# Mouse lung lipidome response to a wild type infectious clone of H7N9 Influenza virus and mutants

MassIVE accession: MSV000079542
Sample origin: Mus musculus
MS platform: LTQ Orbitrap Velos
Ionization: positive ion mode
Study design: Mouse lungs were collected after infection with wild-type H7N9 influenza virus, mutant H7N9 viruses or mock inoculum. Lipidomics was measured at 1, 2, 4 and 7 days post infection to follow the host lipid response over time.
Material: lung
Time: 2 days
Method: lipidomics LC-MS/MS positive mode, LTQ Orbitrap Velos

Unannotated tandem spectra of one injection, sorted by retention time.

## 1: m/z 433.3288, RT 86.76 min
85.082[36]
127.063[56]
141.071[66]
148.992[17]
210.967[7]
275.130[90]
289.060[100]
293.152[28]
307.212[28]
318.875[7]
320.928[58]
322.927[42]
373.367[7]
415.422[21]

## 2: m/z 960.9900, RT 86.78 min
663.578[13]
756.657[22]
757.656[11]
800.788[11]
802.872[14]
814.417[14]
900.695[33]
901.637[13]
903.055[29]
925.023[12]
925.921[40]
943.193[83]
943.946[100]
951.973[10]

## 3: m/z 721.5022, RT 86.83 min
123.041[7]
131.843[4]
137.057[4]
149.131[4]
153.088[4]
184.072[100]
185.075[14]
255.120[5]
291.787[4]
300.681[5]
325.159[5]
645.473[4]
661.681[4]
715.611[4]

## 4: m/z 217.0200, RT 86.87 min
115.094[10]
135.064[10]
147.137[10]
155.044[58]
157.092[91]
158.062[18]
173.010[94]
175.020[33]
176.056[66]
185.191[18]
189.197[13]
198.088[10]
199.109[100]
200.142[26]

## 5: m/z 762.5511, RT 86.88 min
100.112[83]
124.999[2]
184.072[100]
185.076[4]
186.077[1]
495.264[6]
551.325[14]
607.388[9]
663.452[2]

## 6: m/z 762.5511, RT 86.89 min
183.996[21]
505.302[2]
577.566[5]
607.482[8]
621.590[2]
663.521[100]
664.618[3]
677.327[1]
688.677[2]
702.549[3]
704.581[2]
743.760[2]
744.709[10]
745.874[4]

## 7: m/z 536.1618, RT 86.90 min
149.044[69]
167.055[16]
221.083[12]
223.062[9]
225.042[9]
281.050[70]
299.060[100]
326.964[8]
341.016[9]
344.975[33]
358.842[6]
359.027[13]
415.034[16]
417.855[17]

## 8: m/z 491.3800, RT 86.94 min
391.307[8]
392.364[7]
403.307[17]
417.202[10]
431.235[42]
432.462[6]
433.372[12]
435.216[8]
445.398[8]
449.845[16]
455.326[11]
473.339[100]
474.311[19]
482.826[11]

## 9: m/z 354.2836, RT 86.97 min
103.070[100]
163.099[1]
175.063[70]
294.151[1]
336.391[7]
337.244[29]

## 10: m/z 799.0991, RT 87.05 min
184.092[17]
428.872[16]
547.464[15]
657.670[21]
711.899[15]
738.769[20]
739.613[100]
740.698[35]
741.674[27]
754.933[15]
755.689[28]
756.698[23]
780.715[71]
781.734[76]

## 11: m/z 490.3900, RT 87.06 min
97.063[6]
97.995[4]
100.112[100]
116.001[4]
121.099[6]
163.943[5]
169.084[4]
201.234[4]
273.054[6]
378.415[5]
436.123[5]
472.415[6]

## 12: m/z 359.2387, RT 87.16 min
136.981[12]
197.108[11]
211.027[16]
237.145[17]
271.121[29]
285.201[19]
299.069[36]
301.183[13]
314.199[13]
316.863[20]
323.213[11]
341.185[100]
342.246[44]
359.243[76]

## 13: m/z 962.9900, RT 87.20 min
769.141[14]
782.666[15]
801.691[11]
831.667[12]
895.348[18]
902.723[37]
903.637[16]
905.011[76]
918.605[17]
926.931[24]
927.898[45]
930.823[15]
944.845[82]
945.979[100]

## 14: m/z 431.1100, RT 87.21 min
98.984[100]
123.041[1]
208.952[39]
209.076[1]
210.949[21]
227.040[3]
311.292[1]
316.924[5]
318.921[4]
320.917[7]
343.013[3]
361.024[6]

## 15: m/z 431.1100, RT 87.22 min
195.060[4]
208.915[12]
210.963[9]
237.067[54]
311.264[5]
318.904[50]
320.937[100]
321.901[5]
341.026[4]
342.245[4]
343.132[18]
371.324[7]
413.317[19]
414.251[5]

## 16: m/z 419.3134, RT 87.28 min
113.095[4]
127.070[70]
141.169[8]
148.980[14]
261.133[9]
275.154[100]
289.167[11]
293.150[35]
331.211[5]
358.969[5]
361.263[6]
363.226[6]
401.293[24]
402.321[4]

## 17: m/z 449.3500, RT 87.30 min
99.091[25]
100.134[10]
141.048[78]
142.067[59]
143.067[15]
289.159[38]
290.119[89]
291.101[100]
308.227[31]
309.110[36]
389.332[30]
391.361[17]
431.342[78]
449.356[26]

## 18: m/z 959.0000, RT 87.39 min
288.986[12]
754.688[22]
813.721[15]
845.601[12]
870.852[13]
874.401[20]
876.670[13]
897.949[12]
899.176[47]
899.854[22]
901.084[82]
913.249[12]
940.932[100]
941.826[23]

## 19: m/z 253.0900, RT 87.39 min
95.085[4]
100.112[8]
108.926[70]
109.101[4]
116.968[7]
126.937[13]
132.962[23]
149.132[4]
150.973[6]
168.983[100]
179.067[6]
195.035[5]
195.099[4]
211.030[21]

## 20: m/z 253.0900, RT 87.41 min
123.078[3]
151.036[3]
165.076[3]
169.005[11]
177.070[4]
179.088[5]
193.007[15]
195.017[12]
197.024[3]
207.205[8]
210.973[100]
217.123[12]
235.122[42]
236.085[3]

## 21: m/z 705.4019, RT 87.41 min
123.041[7]
181.081[6]
184.072[41]
195.100[4]
197.076[5]
213.075[4]
259.063[100]
327.073[4]
421.850[3]
453.214[8]
469.326[25]
579.354[13]
677.235[4]
690.292[4]

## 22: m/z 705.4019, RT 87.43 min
184.083[2]
259.040[53]
311.282[2]
469.373[100]
501.495[2]
517.393[2]
573.518[4]
575.414[4]
579.440[6]
645.567[11]
647.673[4]
669.735[3]
686.850[7]
687.656[12]

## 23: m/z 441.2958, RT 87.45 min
237.128[23]
269.252[39]
283.286[23]
309.313[29]
311.210[32]
315.190[19]
353.172[17]
367.211[15]
381.276[68]
383.197[21]
395.395[16]
405.346[24]
423.298[100]
424.339[32]

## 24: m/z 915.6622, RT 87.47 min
469.358[100]
483.405[1]
754.543[1]
785.577[2]
826.599[1]
841.776[1]
853.734[3]
855.306[2]
855.970[5]
857.048[4]
857.836[2]
896.982[4]
897.884[10]
898.877[2]

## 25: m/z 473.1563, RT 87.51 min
103.075[13]
116.968[20]
123.041[5]
181.082[3]
195.035[100]
237.082[42]
253.139[4]
255.119[7]
267.119[5]
296.941[11]
325.161[4]
341.156[6]
361.154[8]
417.216[11]

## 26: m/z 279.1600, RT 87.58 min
123.153[4]
148.969[29]
151.093[5]
167.044[10]
205.062[100]
219.145[8]
221.141[11]
223.201[5]
233.262[4]
237.183[8]
243.212[11]
251.164[6]
261.208[59]
262.033[5]

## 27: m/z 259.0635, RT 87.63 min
149.146[6]
157.015[23]
161.076[6]
175.077[7]
199.227[34]
201.077[12]
203.162[9]
213.263[11]
216.991[100]
224.272[5]
227.130[9]
241.164[42]
242.256[25]
242.993[7]

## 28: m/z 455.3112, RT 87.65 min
193.085[11]
209.074[21]
267.144[16]
315.112[31]
323.236[21]
325.255[33]
329.216[20]
367.180[11]
381.185[26]
395.218[38]
397.225[18]
419.258[13]
437.322[100]
438.354[50]

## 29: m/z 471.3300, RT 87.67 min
209.068[26]
267.151[17]
271.285[26]
283.203[20]
330.232[17]
331.256[19]
339.275[23]
341.180[20]
383.270[15]
397.255[25]
411.253[33]
413.243[37]
453.349[100]
454.365[19]

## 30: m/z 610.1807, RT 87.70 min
149.044[45]
167.054[10]
221.083[50]
225.042[7]
239.094[28]
266.998[13]
281.050[32]
283.262[30]
285.008[100]
299.060[37]
344.974[16]
355.068[84]
400.983[23]
418.993[15]

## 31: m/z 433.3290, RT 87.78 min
98.984[100]
100.111[2]
109.101[1]
123.041[1]
123.117[1]
149.023[37]
208.952[11]
210.949[14]
212.946[1]
238.999[3]

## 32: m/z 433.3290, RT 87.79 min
99.066[13]
127.092[63]
141.080[70]
148.981[20]
239.054[4]
275.090[100]
289.133[87]
293.156[29]
307.172[23]
319.037[6]
320.927[47]
322.984[39]
373.202[6]
415.229[23]

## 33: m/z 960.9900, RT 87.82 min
661.581[6]
756.581[20]
767.008[10]
867.868[6]
873.809[7]
886.773[9]
900.781[23]
903.006[34]
916.924[6]
924.919[11]
925.847[29]
942.788[46]
943.739[100]
944.665[11]

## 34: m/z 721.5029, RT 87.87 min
123.041[5]
136.114[5]
184.072[100]
185.076[16]
206.201[5]
303.950[4]
398.103[4]
510.396[4]
621.551[5]
658.690[6]

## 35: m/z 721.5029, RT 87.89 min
184.126[27]
485.403[23]
489.511[19]
533.599[17]
575.527[23]
591.461[34]
623.672[43]
633.517[21]
647.598[22]
661.460[100]
663.509[22]
676.241[28]
703.492[98]
704.794[21]

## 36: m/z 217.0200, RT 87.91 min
110.984[10]
115.126[5]
133.059[7]
135.012[8]
155.109[52]
157.102[96]
158.121[18]
159.140[6]
173.037[94]
175.068[11]
175.947[77]
189.170[7]
199.143[100]
200.110[20]

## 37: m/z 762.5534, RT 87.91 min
100.112[89]
124.999[2]
184.072[100]
185.076[6]
186.077[1]
495.263[8]
551.325[13]
607.388[11]
663.451[2]

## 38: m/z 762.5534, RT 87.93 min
184.026[22]
506.328[2]
577.588[5]
607.445[11]
621.657[2]
662.455[2]
663.517[100]
664.593[2]
702.426[5]
704.710[2]
717.787[2]
743.910[3]
744.779[10]
745.856[4]

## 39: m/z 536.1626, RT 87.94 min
149.044[66]
167.054[16]
221.083[13]
223.062[8]
225.042[8]
239.093[6]
281.050[73]
299.060[100]
326.964[8]
341.016[9]
344.974[31]
359.026[14]
415.034[17]
417.855[18]

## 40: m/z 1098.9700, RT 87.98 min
560.151[5]
773.048[7]
904.048[14]
905.028[84]
916.495[8]
987.869[6]
998.864[8]
1011.301[5]
1039.107[13]
1039.935[13]
1063.322[9]
1066.286[6]
1080.919[100]
1082.097[21]

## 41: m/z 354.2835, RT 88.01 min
103.061[100]
163.174[1]
175.056[70]
335.328[1]
336.397[7]
337.230[31]

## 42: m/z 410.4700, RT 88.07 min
123.056[7]
216.958[69]
311.245[7]
336.303[9]
350.263[21]
351.148[18]
352.251[11]
353.176[10]
364.381[8]
365.313[17]
368.392[7]
374.361[10]
392.303[100]
393.332[61]

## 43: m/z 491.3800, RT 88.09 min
329.146[7]
391.341[7]
392.277[11]
403.352[16]
417.255[11]
431.208[31]
433.499[11]
435.329[8]
446.413[7]
447.304[6]
450.053[7]
455.396[9]
473.340[100]
474.299[18]

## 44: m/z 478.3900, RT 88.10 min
100.112[31]
183.137[3]
190.856[3]
256.950[3]
276.700[3]
279.915[4]
302.907[17]
304.903[6]
320.918[35]
322.912[10]
360.839[22]
419.854[100]
460.410[3]
478.387[16]

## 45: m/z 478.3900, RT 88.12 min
296.221[3]
361.091[2]
403.695[2]
404.406[3]
415.197[2]
418.423[7]
419.360[4]
420.477[3]
432.439[5]
433.373[100]
442.325[2]
443.387[3]
460.313[26]
461.260[13]

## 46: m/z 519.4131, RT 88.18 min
195.032[9]
313.244[11]
387.298[8]
431.520[11]
445.381[25]
458.745[10]
459.476[29]
461.290[26]
474.411[9]
483.509[7]
501.439[100]
502.409[23]
503.268[8]
519.417[51]

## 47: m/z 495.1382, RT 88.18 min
217.016[2]
259.063[100]
327.077[2]
383.139[9]
439.201[18]

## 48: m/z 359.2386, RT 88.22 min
123.069[23]
137.023[14]
197.077[17]
229.092[12]
237.143[16]
255.064[15]
271.145[14]
285.098[18]
298.777[26]
313.287[12]
314.180[21]
317.206[33]
341.236[100]
342.141[45]

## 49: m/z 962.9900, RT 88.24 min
311.336[16]
758.689[16]
760.663[15]
769.100[19]
817.649[15]
830.675[15]
859.102[13]
863.955[15]
902.836[36]
904.891[65]
918.902[11]
927.861[39]
944.821[70]
945.899[100]

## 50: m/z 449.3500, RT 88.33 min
95.085[64]
97.101[51]
100.111[50]
109.101[99]
123.041[52]
123.116[89]
137.093[40]
149.023[100]
149.132[40]
150.025[86]
205.083[47]
303.794[37]
391.313[39]
431.316[83]

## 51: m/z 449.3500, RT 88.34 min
141.060[83]
142.045[74]
143.046[19]
289.194[40]
290.146[100]
291.129[89]
308.155[37]
309.248[40]
361.410[10]
389.253[39]
391.331[13]
413.332[9]
431.281[79]
432.258[13]

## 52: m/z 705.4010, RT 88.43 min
123.041[7]
137.057[5]
181.082[11]
184.072[42]
197.076[6]
237.110[5]
255.116[7]
259.063[100]
327.076[5]
428.330[4]
453.217[7]
469.327[22]
512.899[7]
579.356[12]

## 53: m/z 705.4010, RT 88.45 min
184.008[3]
255.119[2]
259.006[57]
403.391[2]
469.356[100]
470.298[3]
575.358[3]
579.326[7]
617.524[4]
631.517[4]
645.576[11]
647.632[2]
686.775[4]
687.661[12]

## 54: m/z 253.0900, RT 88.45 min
100.112[6]
108.926[49]
109.101[3]
116.967[6]
126.936[12]
132.962[15]
150.973[4]
168.983[100]
179.067[5]
195.035[5]
195.099[3]
211.030[25]
235.130[3]
235.166[5]

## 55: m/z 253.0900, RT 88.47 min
111.122[3]
123.083[4]
137.162[3]
151.074[3]
169.071[5]
179.105[4]
193.024[16]
195.045[15]
197.142[5]
207.121[8]
210.991[100]
217.183[8]
225.125[3]
235.149[58]

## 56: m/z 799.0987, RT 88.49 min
184.093[17]
657.624[12]
658.693[11]
711.723[22]
737.739[12]
738.522[19]
739.660[100]
740.588[49]
741.536[23]
753.792[10]
755.693[33]
756.596[19]
780.709[37]
781.740[86]

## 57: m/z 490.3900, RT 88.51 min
391.273[71]
402.414[12]
403.346[17]
416.158[11]
430.300[26]
431.310[17]
432.320[20]
433.280[11]
445.386[50]
450.108[9]
455.301[24]
471.801[22]
472.436[100]
473.316[58]

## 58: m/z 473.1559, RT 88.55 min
103.075[15]
116.967[16]
123.041[6]
195.035[100]
197.076[5]
209.077[5]
237.082[38]
255.119[7]
267.119[8]
296.941[10]
325.160[6]
341.154[6]
361.155[6]
417.217[12]

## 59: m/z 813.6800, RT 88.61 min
184.021[100]
606.707[4]
627.523[8]
628.591[39]
673.548[5]
728.575[5]
739.460[5]
753.664[15]
754.715[9]
755.764[11]
756.760[4]
795.317[14]
795.925[33]
796.865[6]

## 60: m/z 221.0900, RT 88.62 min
90.952[1]
102.952[3]
104.968[7]
116.968[5]
118.983[70]
132.999[4]
136.994[2]
160.926[3]
161.030[46]
161.131[1]
179.040[15]
203.178[1]
221.087[100]
